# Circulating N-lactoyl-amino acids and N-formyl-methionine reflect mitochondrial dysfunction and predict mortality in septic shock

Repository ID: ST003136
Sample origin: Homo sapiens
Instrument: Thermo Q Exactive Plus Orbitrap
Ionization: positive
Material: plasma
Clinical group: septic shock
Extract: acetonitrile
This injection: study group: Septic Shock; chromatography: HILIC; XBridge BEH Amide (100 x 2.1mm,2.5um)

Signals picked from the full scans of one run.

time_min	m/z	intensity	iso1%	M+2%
4.10	582.246	8.9e4	-	-
4.10	99.067	8.1e4	-	-
4.10	375.098	7.9e4	-	-
4.12	190.086	1.2e6	-	-
4.12	890.015	9.8e5	29	34
4.12	158.117	8.5e5	-	-
4.12	207.113	6.7e5	-	-
4.12	77.038	6.0e5	-	-
4.12	148.076	3.4e5	-	-
4.12	102.046	3.4e5	-	-
4.12	314.149	3.2e5	-	-
4.12	275.124	2.8e5	-	-
4.12	210.089	2.6e5	-	-
4.12	451.136	2.6e5	-	-
4.12	119.073	2.5e5	-	-
4.12	479.128	2.3e5	-	-
4.12	74.024	2.1e5	-	-
4.12	137.079	1.7e5	-	-
4.12	164.927	1.7e5	-	-
4.12	150.055	1.6e5	-	-
4.12	144.982	1.6e5	-	-
4.12	436.122	1.5e5	-	-
4.12	501.199	9.6e4	-	-
4.14	894.010	1.2e6	24	31
4.14	915.992	5.9e5	-	-
4.14	911.997	5.9e5	22	38
4.14	163.086	5.0e5	-	-
4.14	593.333	4.7e5	45	-
4.14	912.929	3.6e5	-	-
4.14	174.055	3.6e5	-	-
4.14	646.416	2.9e5	-	-
4.14	85.028	2.8e5	-	-
4.14	128.071	2.7e5	-	-
4.14	115.075	2.7e5	-	-
4.14	94.554	2.7e5	-	-
4.14	483.123	2.6e5	-	-
4.14	167.259	2.6e5	-	-
4.14	477.213	2.6e5	36	-
4.14	164.924	2.6e5	-	-
4.14	417.165	2.0e5	-	-
4.14	430.162	1.9e5	-	-
4.14	104.062	1.7e5	-	-
4.14	104.049	1.6e5	-	-
4.14	214.143	1.6e5	-	-
4.14	234.167	1.6e5	-	-
4.14	236.170	1.5e5	-	-
4.14	408.180	1.4e5	-	-
4.14	188.176	1.4e5	-	-
4.14	583.756	1.3e5	108	-
4.14	300.134	1.3e5	-	-
4.14	120.801	1.3e5	-	-
4.14	440.117	1.2e5	-	-
4.14	769.831	1.1e5	-	-
4.14	615.292	8.2e4	-	-
4.14	172.097	8.1e4	-	-
4.16	85.051	1.3e6	-	-
4.16	685.925	7.6e5	21	22
4.16	296.149	3.9e5	-	-
4.16	397.111	2.1e5	-	-
4.16	297.106	1.8e5	-	-
4.16	765.333	1.5e5	-	-
4.16	651.372	1.4e5	-	-
4.16	261.095	9.6e4	-	-
4.16	203.053	9.2e4	-	-
4.18	447.259	2.8e5	-	-
4.18	632.364	1.2e5	-	-
4.18	654.229	1.2e5	-	-
4.20	295.187	1.2e6	-	-
4.20	247.188	3.6e5	-	-
4.20	256.097	3.6e5	-	-
4.20	154.061	3.1e5	-	-
4.20	589.302	2.8e5	47	-
4.20	223.021	1.9e5	-	-
4.20	135.003	1.9e5	-	-
4.20	326.146	1.5e5	-	-
4.20	247.112	5.6e4	-	-
4.22	132.096	8.0e5	-	-
4.22	817.021	4.9e5	-	-
4.22	98.071	1.7e5	-	-
4.22	136.022	1.7e5	-	-
4.22	226.082	1.4e5	-	-
4.22	182.118	9.6e4	-	-
4.22	124.040	7.8e4	-	-
4.24	985.947	9.9e5	32	-
4.24	100.992	6.5e5	-	-
4.24	981.951	5.2e5	35	-
4.24	101.103	1.4e5	-	-
4.24	489.300	1.1e5	-	-
4.26	906.964	2.8e5	-	-
4.26	217.119	2.5e5	-	-
4.26	87.094	1.7e5	-	-
4.26	75.031	7.2e4	-	-
4.26	135.080	6.5e4	-	-
4.27	101.105	5.4e5	-	-
4.27	173.129	5.3e5	-	-
4.27	104.769	2.7e5	-	-
4.27	314.181	1.8e5	-	-
4.27	146.118	1.7e5	-	-
4.27	188.092	1.3e5	-	-
4.27	295.921	9.0e4	-	-
4.27	190.107	8.8e4	-	-
4.27	101.216	7.5e4	-	-
4.27	104.881	7.3e4	-	-
4.27	103.050	7.0e4	-	-
4.27	228.232	5.9e4	-	-
4.27	159.076	5.4e4	-	-
4.29	86.426	6.9e5	-	-
4.29	115.087	6.6e5	-	-
4.29	132.066	3.7e5	-	-
4.29	313.931	3.7e5	-	-
4.29	558.883	3.4e5	24	-
4.29	198.719	2.9e5	-	-
4.29	90.055	2.9e5	-	-
4.29	386.983	2.3e5	-	-
4.29	818.887	1.9e5	-	-
4.29	686.795	1.8e5	-	-
4.29	402.285	1.6e5	-	-
4.29	659.805	1.5e5	-	-
4.29	759.860	1.4e5	-	-
4.29	891.943	1.3e5	-	-
4.29	767.350	1.3e5	-	-
4.29	837.888	1.2e5	-	-
4.29	531.895	1.2e5	-	-
4.29	194.463	1.0e5	-	-
4.29	285.936	9.8e4	-	-
4.29	386.948	9.4e4	-	-
4.29	302.122	9.1e4	-	-
4.29	88.869	7.7e4	-	-
4.29	86.650	6.6e4	-	-
4.29	155.045	6.1e4	-	-
4.31	255.123	5.1e5	-	-
4.31	361.139	4.0e5	17	-
4.31	92.877	3.4e5	-	-
4.31	184.133	2.9e5	-	-
4.31	192.102	2.9e5	-	-
4.31	230.139	2.8e5	-	-
4.31	418.143	2.1e5	29	-
4.31	618.384	2.0e5	34	-
4.31	237.112	1.8e5	-	-
4.31	183.076	1.5e5	-	-
4.31	277.105	1.3e5	-	-
4.31	331.942	1.2e5	-	-
4.31	255.159	1.1e5	-	-
4.31	180.102	1.0e5	-	-
4.31	477.150	9.5e4	-	-
4.31	423.797	9.1e4	-	-
4.31	306.137	7.5e4	-	-
4.31	655.297	7.2e4	-	-
4.31	364.142	6.5e4	-	-
4.31	93.065	5.9e4	-	-
4.31	404.264	5.1e4	-	-
4.31	97.076	4.8e4	-	-
4.33	245.077	4.8e5	-	-
4.33	255.134	3.5e5	-	-
4.33	582.127	3.4e5	-	-
4.33	267.059	3.1e5	-	-
4.33	253.128	2.7e5	-	-
4.33	295.151	2.6e5	-	-
4.33	479.202	2.5e5	30	-
4.33	209.056	1.4e5	-	-
4.33	237.149	1.3e5	-	-
4.33	147.047	1.2e5	-	-
4.33	275.110	1.2e5	-	-
4.33	391.116	1.1e5	-	-
4.33	164.074	1.1e5	-	-
4.33	200.092	1.0e5	-	-
4.33	209.129	7.2e4	-	-
4.33	273.145	5.4e4	-	-
4.35	242.068	8.7e5	24	-
4.35	396.043	7.9e5	17	-
4.35	822.921	3.1e5	21	-
4.35	92.877	1.9e5	-	-
4.35	263.139	1.9e5	-	-
4.35	324.058	1.3e5	-	-
4.35	551.210	1.2e5	-	-
4.35	368.048	7.2e4	-	-
4.35	217.107	6.1e4	-	-
4.35	786.600	4.3e4	-	-
4.37	337.176	3.3e5	-	-
4.37	258.074	2.3e5	-	-
4.37	546.254	1.7e5	-	-
4.37	606.348	1.6e5	51	-
4.37	898.936	1.4e5	-	-
4.37	96.081	1.2e5	-	-
4.37	604.333	1.1e5	25	-
4.37	288.181	1.1e5	-	-
4.37	256.300	1.0e5	-	-
4.37	188.128	1.0e5	-	-
4.37	266.106	6.1e4	-	-
4.37	180.087	6.1e4	-	-
4.37	760.584	5.8e4	-	-
4.37	101.035	5.4e4	-	-
4.37	598.088	4.4e4	-	-
4.37	117.102	4.4e4	-	-
4.39	182.081	4.4e5	-	-
4.39	209.102	3.3e5	-	-
4.39	293.136	2.8e5	-	-
4.39	231.084	2.2e5	-	-
4.39	380.095	2.0e5	-	-
4.39	601.266	1.5e5	-	-
4.39	164.071	1.4e5	-	-
4.39	322.176	1.4e5	-	-
4.39	253.143	1.2e5	-	-
4.39	344.158	8.9e4	-	-
4.39	632.400	8.6e4	-	-
4.39	134.117	8.5e4	-	-
4.39	243.134	8.1e4	-	-
4.39	279.134	7.9e4	-	-
4.39	402.248	7.5e4	-	-
4.39	543.280	7.3e4	-	-
4.39	616.370	5.7e4	-	-
4.39	159.113	5.4e4	-	-
4.39	272.150	5.0e4	-	-
4.41	237.087	3.2e5	-	-
4.41	100.076	2.9e5	-	-
4.41	274.165	2.4e5	-	-
4.41	160.097	1.0e5	-	-
4.41	463.283	6.3e4	-	-
4.43	132.097	6.0e5	-	-
4.43	199.063	5.8e5	-	-
4.43	80.050	4.8e5	-	-
4.43	221.092	4.2e5	-	-
4.43	132.098	3.9e5	-	-
4.43	348.238	2.8e5	21	-
4.43	133.099	2.7e5	-	-
4.43	317.150	1.3e5	-	-
4.43	319.165	1.3e5	-	-
4.43	275.124	1.2e5	-	-
4.43	131.082	7.9e4	-	-
4.43	170.092	4.2e4	-	-
4.45	205.155	2.8e5	-	-
4.45	158.081	1.1e5	-	-
4.45	291.120	9.9e4	-	-
4.45	997.946	8.4e4	-	-
4.45	483.260	8.1e4	-	-
4.45	100.769	7.6e4	-	-
4.45	171.113	7.4e4	-	-
4.45	215.103	7.4e4	-	-
4.45	82.065	6.8e4	-	-
4.45	116.082	4.2e4	-	-
4.47	172.097	5.5e5	11	-
4.47	221.045	4.0e5	-	-
4.47	88.076	3.9e5	-	-
4.47	186.112	2.5e5	-	-
4.47	156.065	2.5e5	-	-
4.47	924.951	1.9e5	-	-
4.47	353.192	1.2e5	-	-
4.47	176.066	1.2e5	-	-
4.47	196.058	1.1e5	-	-
4.47	174.076	9.7e4	-	-
4.47	203.081	9.3e4	-	-
4.47	194.079	7.9e4	-	-
4.47	268.091	6.6e4	-	-
4.47	73.076	6.5e4	-	-
4.47	141.066	5.9e4	-	-
4.47	175.087	5.6e4	-	-
4.47	89.071	4.8e4	-	-
4.49	192.123	1.1e6	8	-
4.49	162.112	1.0e6	-	-
4.49	146.081	4.7e5	-	-
4.49	129.102	3.7e5	-	-
4.49	138.055	2.0e5	-	-
4.49	72.081	8.8e4	-	-
4.49	99.067	8.4e4	-	-
4.49	592.369	8.4e4	-	-
4.49	88.869	8.3e4	-	-
4.49	97.040	6.6e4	-	-
4.49	386.125	6.5e4	-	-
4.49	584.260	6.4e4	-	-
4.49	110.071	4.7e4	-	-
4.51	204.087	9.0e5	12	-
4.51	122.081	8.5e5	6	-
4.51	114.066	5.8e5	-	-
4.51	230.139	4.9e5	-	-
4.51	222.097	4.7e5	10	13
4.51	186.076	3.4e5	-	-
4.51	162.076	3.0e5	-	-
4.51	585.271	2.9e5	42	-
4.51	104.992	2.8e5	-	-
4.51	184.058	2.8e5	-	-
4.51	359.124	2.7e5	20	-
4.51	192.102	2.5e5	-	-
4.51	951.912	2.4e5	-	-
4.51	465.169	1.7e5	-	-
4.51	126.055	9.6e4	-	-
4.51	206.040	9.2e4	-	-
4.51	398.254	8.2e4	-	-
4.51	277.176	8.1e4	-	-
4.51	101.071	8.0e4	-	-
4.51	289.071	6.1e4	-	-
4.51	883.824	5.9e4	-	-
4.51	528.199	4.6e4	-	-
4.51	599.236	4.3e4	-	-
4.53	114.055	9.4e5	-	-
4.53	132.066	6.1e5	-	-
4.53	113.082	5.9e5	-	-
4.53	85.051	4.6e5	-	-
4.53	88.087	4.2e5	-	-
4.53	154.047	3.7e5	-	-
4.53	170.118	3.0e5	-	-
4.53	128.071	2.7e5	-	-
4.53	857.802	2.1e5	-	-
4.53	187.058	2.1e5	-	-
4.53	430.161	2.0e5	27	-
4.53	71.060	1.7e5	-	-
4.53	147.085	1.5e5	-	-
4.53	501.199	1.2e5	-	-
4.53	120.102	9.6e4	-	-
4.53	937.333	9.2e4	73	-
4.53	80.948	8.8e4	-	-
4.53	72.044	8.6e4	-	-
4.53	859.799	7.6e4	-	-
4.53	284.020	6.4e4	-	-
4.53	279.031	6.4e4	-	-
4.53	375.098	6.1e4	-	-
4.53	263.041	5.7e4	-	-
4.53	195.121	5.4e4	-	-
4.53	263.056	5.1e4	-	-
4.53	115.050	4.5e4	-	-
4.55	815.817	1.2e6	23	10
4.55	194.022	9.9e5	-	-
4.55	148.043	5.8e5	-	-
4.55	85.028	5.7e5	-	-
4.55	151.058	5.6e5	-	-
4.55	144.066	3.0e5	-	-
4.55	102.037	2.7e5	-	-
4.55	240.121	2.6e5	-	-
4.55	477.213	2.2e5	-	-
4.55	408.099	1.9e5	-	-
4.55	134.031	1.8e5	-	-
4.55	219.136	1.7e5	-	-
4.55	350.121	1.7e5	-	-
4.55	243.139	1.6e5	-	-
4.55	433.071	1.3e5	-	-
4.55	365.055	1.2e5	-	-
4.55	371.148	1.0e5	-	-
4.55	159.065	9.2e4	-	-
4.55	222.155	8.9e4	-	-
4.55	203.053	8.9e4	-	-
4.55	217.118	8.0e4	-	-
4.55	76.039	7.5e4	-	-
4.55	153.066	6.7e4	-	-
4.55	283.140	6.6e4	-	-
4.55	330.098	6.4e4	-	-
4.55	98.060	6.1e4	-	-
4.55	446.136	5.2e4	-	-
4.55	334.137	4.7e4	-	-
4.55	449.240	4.6e4	-	-
4.57	261.217	9.4e5	-	-
4.57	200.128	8.6e5	-	-
4.57	105.104	6.8e5	-	-
4.57	195.113	2.7e5	-	-
4.57	151.055	2.6e5	-	-
4.57	140.068	2.5e5	-	-
4.57	295.152	2.4e5	-	-
4.57	148.114	1.9e5	-	-
4.57	306.002	1.8e5	-	-
4.57	165.013	1.2e5	-	-
4.57	74.024	7.2e4	-	-
4.57	175.119	5.3e4	-	-
4.57	87.055	4.9e4	-	-
4.59	418.025	1.1e6	11	-
4.59	519.088	9.5e5	-	-
4.59	262.038	5.8e5	-	-
4.59	390.009	5.7e5	-	-
4.59	561.073	4.8e5	-	-
4.59	440.007	4.3e5	-	-
4.59	104.119	3.2e5	-	-
4.59	627.168	1.5e5	-	-
4.59	935.319	1.0e5	-	-
4.59	116.107	7.2e4	-	-
4.61	396.043	6.8e5	-	-
4.61	743.176	6.2e5	63	-
4.61	503.615	5.2e5	-	-
4.61	491.114	3.3e5	-	-
4.61	125.004	2.7e5	-	-
4.61	126.012	2.2e5	-	-
4.61	258.024	1.7e5	-	-
4.63	104.103	1.2e6	-	-
4.63	598.211	5.9e5	-	-
4.63	629.497	3.3e5	-	-
4.63	104.102	3.3e5	-	-
4.63	335.218	3.1e5	-	-
4.63	260.149	2.8e5	-	-
4.63	224.115	2.8e5	-	-
4.63	258.144	1.9e5	-	-
4.63	324.058	1.7e5	-	-
4.63	133.035	1.3e5	-	-
4.65	273.121	1.2e6	-	-
4.65	352.244	1.0e6	-	-
4.65	236.162	6.0e5	-	-
4.65	262.178	3.9e5	-	-
4.65	328.139	2.7e5	-	-
4.65	334.159	1.4e5	-	-
4.67	84.081	9.5e5	-	-
4.67	182.058	6.8e5	-	-
4.67	299.137	6.7e5	-	-
4.67	317.207	3.8e5	-	-
4.67	117.390	2.8e5	-	-
4.67	118.789	2.5e5	-	-
